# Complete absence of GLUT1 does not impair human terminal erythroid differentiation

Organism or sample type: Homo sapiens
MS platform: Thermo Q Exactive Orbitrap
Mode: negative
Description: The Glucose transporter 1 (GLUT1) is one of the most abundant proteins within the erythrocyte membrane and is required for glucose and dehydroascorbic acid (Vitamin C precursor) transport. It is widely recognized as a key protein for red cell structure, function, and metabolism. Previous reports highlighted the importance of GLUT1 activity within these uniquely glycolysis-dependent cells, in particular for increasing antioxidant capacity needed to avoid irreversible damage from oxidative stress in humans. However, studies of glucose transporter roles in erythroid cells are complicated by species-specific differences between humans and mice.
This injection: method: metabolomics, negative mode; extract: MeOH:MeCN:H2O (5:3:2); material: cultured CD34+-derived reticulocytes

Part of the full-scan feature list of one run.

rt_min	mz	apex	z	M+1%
3.66	159.9412	2.4e4	-	-
3.66	562.3509	1.5e4	-	-
3.66	101.0591	1.1e4	-	-
3.66	307.2015	1.1e4	-	-
3.67	719.1484	3.0e4	1	61
3.67	679.4620	2.0e4	2	68
3.67	253.0928	1.5e4	-	-
3.68	534.3538	5.1e4	-	-
3.68	467.2859	4.8e4	-	-
3.68	571.3254	1.9e4	-	-
3.68	161.0991	1.8e4	-	-
3.68	418.3435	1.6e4	-	-
3.68	100.9242	1.6e4	-	-
3.68	706.4814	1.6e4	-	-
3.68	823.6454	1.5e4	-	-
3.68	357.1222	1.5e4	-	-
3.68	99.0435	1.2e4	-	-
3.68	171.1378	5.4e4	-	-
3.68	368.2646	5.2e4	-	-
3.68	692.4721	4.9e4	1	38
3.68	329.2878	4.8e4	-	-
3.68	569.3280	4.7e4	-	-
3.68	709.4627	3.8e4	2	86
3.68	673.4585	3.1e4	-	-
3.68	724.5192	3.0e4	-	-
3.68	513.3566	2.8e4	-	-
3.68	269.2483	2.6e4	-	-
3.68	722.4722	2.4e4	-	-
3.68	678.4536	2.0e4	-	-
3.68	655.4567	1.9e4	-	-
3.68	497.0923	1.9e4	-	-
3.68	487.2676	1.7e4	-	-
3.68	822.6481	1.5e4	-	-
3.68	525.3096	1.4e4	-	-
3.68	135.0436	1.4e4	-	-
3.68	687.9742	1.4e4	-	-
3.68	408.2673	1.3e4	-	-
3.69	241.0730	5.6e4	-	-
3.69	788.5170	5.4e4	-	-
3.69	425.1847	4.0e4	-	-
3.69	241.2167	3.9e4	-	-
3.69	297.2431	2.7e4	-	-
3.69	221.0663	2.0e4	-	-
3.69	393.2958	1.7e4	-	-
3.69	279.2325	1.4e4	-	-
3.69	150.0005	1.3e4	-	-
3.69	347.0934	1.3e4	-	-
3.70	221.1207	5.7e4	-	-
3.70	419.1510	5.6e4	1	25
3.70	417.3401	5.4e4	-	-
3.70	411.1692	5.1e4	-	-
3.70	403.3244	4.9e4	-	-
3.70	237.0978	4.2e4	-	-
3.70	108.9003	3.9e4	-	-
3.70	366.2209	3.8e4	-	-
3.70	786.6715	3.0e4	-	-
3.70	597.3675	2.8e4	1	48
3.70	397.2540	2.7e4	-	-
3.70	299.0985	2.5e4	-	-
3.70	71.0122	2.4e4	-	-
3.70	157.0493	2.4e4	-	-
3.70	425.3634	2.3e4	-	-
3.70	248.0795	2.1e4	-	-
3.70	755.5281	2.0e4	-	-
3.70	366.1649	1.9e4	-	-
3.70	840.4482	1.7e4	-	-
3.70	535.3501	1.7e4	-	-
3.70	411.2336	1.6e4	-	-
3.70	363.1845	1.4e4	-	-
3.70	672.4531	5.2e4	2	71
3.70	725.9935	5.1e4	-	-
3.70	407.2649	4.9e4	-	-
3.70	705.4797	4.5e4	2	105
3.70	671.4467	4.5e4	2	85
3.70	752.5616	4.5e4	1	53
3.70	253.2168	4.4e4	-	-
3.70	762.5068	4.4e4	-	-
3.70	143.0699	4.1e4	-	-
3.70	653.4584	3.9e4	-	-
3.70	763.5111	3.8e4	-	-
3.70	785.6692	3.4e4	-	-
3.70	752.5315	3.3e4	1	46
3.70	696.4530	3.2e4	-	-
3.70	240.0762	3.1e4	-	-
3.70	558.3323	2.9e4	-	-
3.70	110.8974	2.7e4	-	-
3.70	718.4870	2.5e4	-	-
3.70	821.6461	2.4e4	-	-
3.70	769.5343	2.3e4	-	-
3.70	547.4212	2.2e4	-	-
3.70	715.6090	2.1e4	-	-
3.70	902.5212	2.1e4	-	-
3.70	756.5900	2.0e4	-	-
3.70	343.2669	2.0e4	-	-
3.70	213.1488	1.9e4	-	-
3.70	468.2883	1.7e4	-	-
3.70	822.4374	1.7e4	-	-
3.70	191.0735	1.4e4	-	-
3.71	159.0470	4.0e4	-	-
3.71	245.1025	4.0e4	-	-
3.71	175.0784	2.4e4	-	-
3.71	168.9980	2.1e4	-	-
3.71	150.9875	1.8e4	-	-
3.71	240.0810	1.7e4	-	-
3.71	191.1066	1.6e4	-	-
3.71	170.0811	1.4e4	-	-
3.71	138.0182	5.9e4	-	-
3.71	876.5055	5.6e4	1	66
3.71	692.9736	4.9e4	-	-
3.71	736.4927	4.7e4	1	41
3.71	790.5923	4.6e4	1	36
3.71	862.5578	4.4e4	-	-
3.71	217.8531	4.4e4	-	-
3.71	847.5821	3.7e4	1	61
3.71	299.0439	3.5e4	-	-
3.71	746.5136	3.3e4	1	51
3.71	614.3580	3.1e4	-	-
3.71	596.3943	3.0e4	-	-
3.71	888.5763	2.8e4	-	-
3.71	774.5400	2.6e4	-	-
3.71	772.5278	2.5e4	-	-
3.71	770.5702	2.4e4	-	-
3.71	315.0750	2.3e4	-	-
3.71	470.2607	2.1e4	-	-
3.71	570.4649	2.1e4	-	-
3.71	271.1185	2.1e4	-	-
3.71	158.0809	2.0e4	-	-
3.71	271.2275	2.0e4	-	-
3.71	200.9853	2.0e4	-	-
3.71	169.0857	2.0e4	-	-
3.71	728.5592	1.8e4	-	-
3.71	848.4524	1.6e4	-	-
3.71	227.0917	1.5e4	-	-
3.71	814.4329	1.5e4	-	-
3.71	164.0341	1.4e4	-	-
3.71	301.1653	1.2e4	-	-
3.72	860.5431	5.6e4	1	46
3.72	161.9341	5.6e4	-	-
3.72	796.5120	5.5e4	1	44
3.72	288.0721	4.6e4	-	-
3.72	760.5139	3.7e4	-	-
3.72	802.5592	3.6e4	-	-
3.72	776.5803	2.9e4	1	59
3.72	95.0234	2.8e4	-	-
3.72	792.5766	2.6e4	-	-
3.72	74.9890	2.2e4	-	-
3.72	146.0445	2.2e4	-	-
3.72	864.5730	2.1e4	-	-
3.72	214.8585	2.1e4	-	-
3.72	151.0387	2.0e4	-	-
3.72	199.0966	1.9e4	-	-
3.72	102.0180	1.7e4	-	-
3.72	112.0388	1.5e4	-	-
3.72	241.1076	1.4e4	-	-
3.72	287.1133	1.4e4	-	-
3.73	142.9235	5.3e4	-	-
3.73	215.0506	4.9e4	-	-
3.73	824.5435	4.6e4	1	56
3.73	166.0392	4.5e4	-	-
3.73	243.1232	3.1e4	-	-
3.73	719.5336	2.8e4	-	-
3.73	193.0528	2.7e4	-	-
3.73	202.0460	2.7e4	-	-
3.73	782.4968	2.6e4	-	-
3.73	205.0529	2.6e4	-	-
3.73	468.1350	2.5e4	-	-
3.73	132.0287	2.3e4	-	-
3.73	201.0871	2.3e4	-	-
3.73	759.5661	2.3e4	-	-
3.73	269.2119	2.3e4	-	-
3.73	156.0653	2.2e4	-	-
3.73	162.9125	2.1e4	-	-
3.73	231.1231	2.1e4	-	-
3.73	187.0714	1.9e4	-	-
3.73	203.0736	1.8e4	-	-
3.73	156.0289	1.7e4	-	-
3.73	221.0810	1.7e4	-	-
3.73	177.0577	1.7e4	-	-
3.73	257.1026	1.5e4	-	-
3.73	219.0866	1.5e4	-	-
3.73	273.0978	1.5e4	-	-
3.73	139.0134	1.5e4	-	-
3.73	213.0760	1.3e4	-	-
3.73	832.5100	5.3e4	1	52
3.73	582.3773	5.2e4	1	34
3.73	189.0577	5.0e4	-	-
3.73	187.0601	4.7e4	-	-
3.73	175.0420	4.6e4	-	-
3.73	470.1509	4.3e4	-	-
3.73	341.1084	4.2e4	-	-
3.73	241.0560	4.2e4	-	-
3.73	297.0467	4.1e4	-	-
3.73	171.0471	4.0e4	-	-
3.73	231.0868	4.0e4	-	-
3.73	185.0596	3.6e4	-	-
3.73	142.0495	3.5e4	-	-
3.73	379.0820	3.3e4	-	-
3.73	114.0181	3.3e4	-	-
3.73	314.0775	3.0e4	-	-
3.73	163.0419	2.9e4	-	-
